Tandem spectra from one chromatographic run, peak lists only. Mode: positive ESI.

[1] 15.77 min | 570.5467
strong (>30%): 225.1658 272.3178 514.2498 570.5449
medium (5-30%): 123.0753 135.0384 149.1370 254.2990 328.3565 496.5194 513.3256
weak (<5%): 121.0667 137.0583 207.2097 273.3303 553.3690

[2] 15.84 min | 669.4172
strong (>30%): 199.2351 228.1057 251.2277 266.9646 329.1679 499.2376 507.7252

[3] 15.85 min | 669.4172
strong (>30%): 669.4249
medium (5-30%): 308.1478 609.1102 611.2776 651.2925 652.3008
weak (<5%): 293.2077 309.2221 311.1863 362.2898 527.3508 584.1632 591.2643 594.9294 610.2060 624.5837 635.3484 660.5981

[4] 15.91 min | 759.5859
strong (>30%): 184.0002 281.0533 282.0576 572.5562 618.7709 619.6055 685.4605 697.2341 699.3751 700.4510 701.3066 741.4775 742.4974
medium (5-30%): 299.0299 503.1397 504.0405 629.2290 698.2282

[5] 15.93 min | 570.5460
strong (>30%): 225.1396 272.2734
medium (5-30%): 123.0113 135.0356 137.1494 149.0880 151.0798 254.2636 271.2866 328.2927 496.5562
weak (<5%): 120.9968 207.1812 514.5504

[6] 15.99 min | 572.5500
strong (>30%): 225.1589 226.1480 272.2515 273.2572
medium (5-30%): 121.0350 123.0052 135.0277 136.0364 137.1031 149.0307 150.0555 254.2302 255.2219 274.2424 328.3000 329.3126 497.4943 515.5075

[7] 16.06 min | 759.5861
strong (>30%): 281.0045 504.0231 699.5073 700.4716 701.4369 741.6268 742.5794
medium (5-30%): 184.0504 281.9572 282.9609 430.0698 620.4042 638.5274 640.4589 697.4648 698.4597 715.8611 740.8766

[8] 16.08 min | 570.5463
strong (>30%): 225.0894 272.2300
medium (5-30%): 123.1043 135.0568 254.2004 328.3252 496.4531 553.3914
weak (<5%): 137.0205 148.9925 273.2109 514.4731

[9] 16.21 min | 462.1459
strong (>30%): 341.0181 342.0179 360.0291 430.0882
medium (5-30%): 111.8595 147.0662 149.0450 150.0437 359.0281
weak (<5%): 134.1352 230.2664 235.1341 274.0181 295.9729 312.9377 324.9785 333.0942 426.9499

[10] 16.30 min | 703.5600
strong (>30%): 184.0223
medium (5-30%): 185.0448 186.0471 685.5143

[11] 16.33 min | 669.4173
strong (>30%): 611.4166
medium (5-30%): 544.5167 593.4755 612.1456 651.3160
weak (<5%): 545.4307

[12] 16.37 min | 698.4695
strong (>30%): 499.2391 555.3027
medium (5-30%): 115.1089 212.7897 237.1463 280.0514 345.2742 364.6823 469.1752 499.7813 507.8794 514.4591 515.4624 592.9261 600.8392 611.3629 638.4652 639.4565

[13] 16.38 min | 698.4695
strong (>30%): 611.2095
medium (5-30%): 638.4140 639.3808
weak (<5%): 681.3810

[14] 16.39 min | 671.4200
strong (>30%): 612.2711 613.3268
medium (5-30%): 333.0105 555.4760 556.5321 572.0058 611.1249 625.5233 653.2120 654.3012 662.6965
weak (<5%): 411.1021 622.4606 640.8753

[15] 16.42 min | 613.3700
strong (>30%): 500.2437 501.2465
medium (5-30%): 444.1803 445.1836 556.3068 557.3096
weak (<5%): 499.2411

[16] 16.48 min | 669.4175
strong (>30%): 611.3057
medium (5-30%): 205.8683 235.2157 436.9086 451.2955 455.1534 469.2791 479.3427 544.5686 545.4396 569.4129 595.3970 609.1130 634.4636 637.4826 650.4734 651.5436
weak (<5%): 487.2982

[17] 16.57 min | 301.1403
strong (>30%): 240.1423
medium (5-30%): 187.1940 241.1554 242.0026 245.0759 255.1434 258.9726 265.2097 283.2003 284.2331
weak (<5%): 223.0950 244.1385

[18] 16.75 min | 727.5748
strong (>30%): 183.9799
medium (5-30%): 709.4773

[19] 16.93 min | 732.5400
strong (>30%): 183.9580
medium (5-30%): 184.9693 185.9564

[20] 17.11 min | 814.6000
strong (>30%): 146.9818 631.4698
medium (5-30%): 184.0732 341.3045 342.3085 343.3116 609.4885 629.5416 755.4622 814.5921
weak (<5%): 628.5354

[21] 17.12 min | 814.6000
strong (>30%): 629.5150 755.4044 756.4955
medium (5-30%): 627.5264 628.5684 631.4355

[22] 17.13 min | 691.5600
strong (>30%): 184.0194 185.0324
medium (5-30%): 186.0045 593.5242 673.5089
weak (<5%): 592.5374

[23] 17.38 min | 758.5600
strong (>30%): 183.9950
medium (5-30%): 185.0072 185.9988

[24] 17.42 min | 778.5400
strong (>30%): 146.9819 595.4703 719.4623 778.5367
medium (5-30%): 573.4882

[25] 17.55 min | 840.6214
strong (>30%): 782.5661
medium (5-30%): 502.2993 655.5864 780.6983 781.4825
weak (<5%): 657.4084 804.5429

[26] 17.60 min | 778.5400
strong (>30%): 146.9818 573.4880 595.4700 719.4620
medium (5-30%): 778.5366

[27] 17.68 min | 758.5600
strong (>30%): 184.0087
medium (5-30%): 184.9889 186.0039

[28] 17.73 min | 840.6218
strong (>30%): 655.6240 781.5068 782.5946
medium (5-30%): 184.1551 502.4071 556.3318 560.3444 653.5864 654.4885 657.7001 699.4467 780.5889 808.7021 822.6256
weak (<5%): 382.4001 629.6558 797.6422

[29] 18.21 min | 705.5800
strong (>30%): 184.0734
medium (5-30%): 185.0770 186.0778

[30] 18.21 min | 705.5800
strong (>30%): 184.0768
medium (5-30%): 185.0705 186.0536 687.5995
weak (<5%): 686.8651

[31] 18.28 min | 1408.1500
strong (>30%): 703.5035 704.5098 886.6810 887.5865
medium (5-30%): 705.4967 885.9594 888.5531

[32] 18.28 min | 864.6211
strong (>30%): 806.4983 846.5292
medium (5-30%): 520.4593 521.5869 522.5524 540.5176

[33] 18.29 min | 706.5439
strong (>30%): 183.9879
medium (5-30%): 184.9868 185.9653

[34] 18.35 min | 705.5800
strong (>30%): 184.0732
medium (5-30%): 185.0769 186.0776
weak (<5%): 124.9997

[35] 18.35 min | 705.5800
strong (>30%): 183.9736 184.9801
medium (5-30%): 186.0736 687.4464

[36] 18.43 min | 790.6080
strong (>30%): 732.5339
medium (5-30%): 184.0533 649.4929

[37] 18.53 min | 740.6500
strong (>30%): 183.9675
medium (5-30%): 184.9709 185.9707 710.6288 722.6636

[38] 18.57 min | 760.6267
strong (>30%): 184.0734 577.5629 701.5563
medium (5-30%): 146.9819 185.0770

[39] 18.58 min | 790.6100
strong (>30%): 183.9805 732.5118
medium (5-30%): 649.4242 730.4294 731.5518

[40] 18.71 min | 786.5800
strong (>30%): 184.0734 185.0770 186.0777
medium (5-30%): 187.0813

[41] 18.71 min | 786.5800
strong (>30%): 184.0135 185.0021 186.0345
medium (5-30%): 187.0393 645.4489 743.4532

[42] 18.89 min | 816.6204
strong (>30%): 758.4827
medium (5-30%): 631.5682 675.4818 757.4263
weak (<5%): 184.0294

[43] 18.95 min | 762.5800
strong (>30%): 184.0734 185.0770 186.0778
medium (5-30%): 125.0000 187.0814

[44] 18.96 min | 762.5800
strong (>30%): 184.0940 185.0661 186.0522
medium (5-30%): 187.0719

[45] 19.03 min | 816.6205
strong (>30%): 631.4999 758.5519
medium (5-30%): 184.0428 675.6317 757.9221
weak (<5%): 674.9722 799.5884

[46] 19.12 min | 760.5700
strong (>30%): 184.0121
medium (5-30%): 185.0074 186.0237

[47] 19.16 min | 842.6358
strong (>30%): 783.4868 784.5482
medium (5-30%): 184.0332 657.6191 659.4672
weak (<5%): 782.5892

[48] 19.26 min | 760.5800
strong (>30%): 183.9948
medium (5-30%): 184.9770 186.0006

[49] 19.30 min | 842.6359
strong (>30%): 146.9818 184.0733 659.5007
medium (5-30%): 637.5207 783.4854
weak (<5%): 330.6576 576.5484 673.0046 798.4643

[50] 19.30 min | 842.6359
strong (>30%): 783.3732 784.5386
medium (5-30%): 657.4829 659.4610

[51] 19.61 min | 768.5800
strong (>30%): 183.9785
medium (5-30%): 184.9611 186.0009 527.2479 709.3835

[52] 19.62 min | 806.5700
strong (>30%): 146.9820 623.5020 747.4943 806.5677
medium (5-30%): 184.0736 601.5201

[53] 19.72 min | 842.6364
strong (>30%): 783.4067 784.4833
medium (5-30%): 184.0822 458.3263 550.2427 657.5316 701.4648 788.5161 789.5228
weak (<5%): 810.5857

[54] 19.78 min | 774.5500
strong (>30%): 184.0733 385.2737
medium (5-30%): 185.0770 186.0777 292.2999 390.2769
weak (<5%): 91.0540 93.0696 119.0855

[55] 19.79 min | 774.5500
strong (>30%): 385.2155 390.2219
medium (5-30%): 184.0064 756.4677

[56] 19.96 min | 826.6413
strong (>30%): 464.2759 603.5358 681.5460 767.4060 768.4509
medium (5-30%): 184.0696 462.2290 520.3261 572.1542 641.4303 643.3714 682.4112 766.3598 790.3759 794.4355 797.5519 808.5278 819.4973

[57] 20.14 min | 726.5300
strong (>30%): 362.2302 364.2012 365.1754 366.1736
medium (5-30%): 361.2230 363.2409 707.4360 708.4212

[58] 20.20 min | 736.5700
strong (>30%): 184.0476
medium (5-30%): 185.0474 186.0372

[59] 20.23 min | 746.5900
strong (>30%): 184.0193 703.4219
medium (5-30%): 185.0127 186.0162 605.4250
weak (<5%): 386.2094

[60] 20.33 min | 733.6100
strong (>30%): 184.0732
medium (5-30%): 185.0769 186.0777

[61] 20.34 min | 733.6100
strong (>30%): 183.9827
medium (5-30%): 185.0108 185.9944 715.5045

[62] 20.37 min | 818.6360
strong (>30%): 759.5172 760.5392
medium (5-30%): 183.9640 758.5421
weak (<5%): 689.9904

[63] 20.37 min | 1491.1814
strong (>30%): 731.4785 760.4689 943.4894
medium (5-30%): 774.5092

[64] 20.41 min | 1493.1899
strong (>30%): 731.5835 732.5863 733.6180 760.5528 761.5707 762.5582 943.6591 944.6255 945.6083
medium (5-30%): 774.6338 775.6517
weak (<5%): 745.7052

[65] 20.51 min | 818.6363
strong (>30%): 760.6170
medium (5-30%): 184.0616 633.6138 759.4521

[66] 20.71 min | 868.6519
strong (>30%): 810.5768
medium (5-30%): 809.6490

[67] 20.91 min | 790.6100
strong (>30%): 184.0733 185.0770 186.0777
medium (5-30%): 187.0813

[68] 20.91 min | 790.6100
strong (>30%): 184.0107 184.9989 185.9910
medium (5-30%): 187.0050 649.5084

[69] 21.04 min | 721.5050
strong (>30%): 184.0451
medium (5-30%): 280.3470 421.2572 447.2419 523.3309 578.5009 580.4986 661.5631 662.7646 663.3780 702.6843 703.6799
weak (<5%): 292.3039

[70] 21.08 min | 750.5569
strong (>30%): 184.0734
medium (5-30%): 146.9819 185.0769 186.0786 361.2737 387.2921 604.5382 625.5192 626.5202
weak (<5%): 390.2745 551.3236

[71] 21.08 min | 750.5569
strong (>30%): 390.2007 625.4772 626.4438
medium (5-30%): 183.9799 185.0730 361.1095 364.1733 387.2441 392.2275 604.5548 609.3002 663.3351 732.5744

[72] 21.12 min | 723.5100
strong (>30%): 599.5153 664.4872
medium (5-30%): 184.1467 185.1101 576.6472 577.6172 598.4210 608.4601 625.5598 663.4863 705.3880 706.4750
weak (<5%): 357.7838 607.2491 662.5801

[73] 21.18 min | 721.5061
strong (>30%): 184.0733
medium (5-30%): 185.0770 186.0778

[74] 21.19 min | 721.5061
strong (>30%): 184.0398
medium (5-30%): 185.1537 186.0855 480.3397 597.6809
weak (<5%): 479.3239 481.4151

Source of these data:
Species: Homo sapiens
Instrument: LTQ Velos ETD
Clinical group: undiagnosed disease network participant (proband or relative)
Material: blood plasma
Method: LC-MS/MS lipidomics, positive mode
Title: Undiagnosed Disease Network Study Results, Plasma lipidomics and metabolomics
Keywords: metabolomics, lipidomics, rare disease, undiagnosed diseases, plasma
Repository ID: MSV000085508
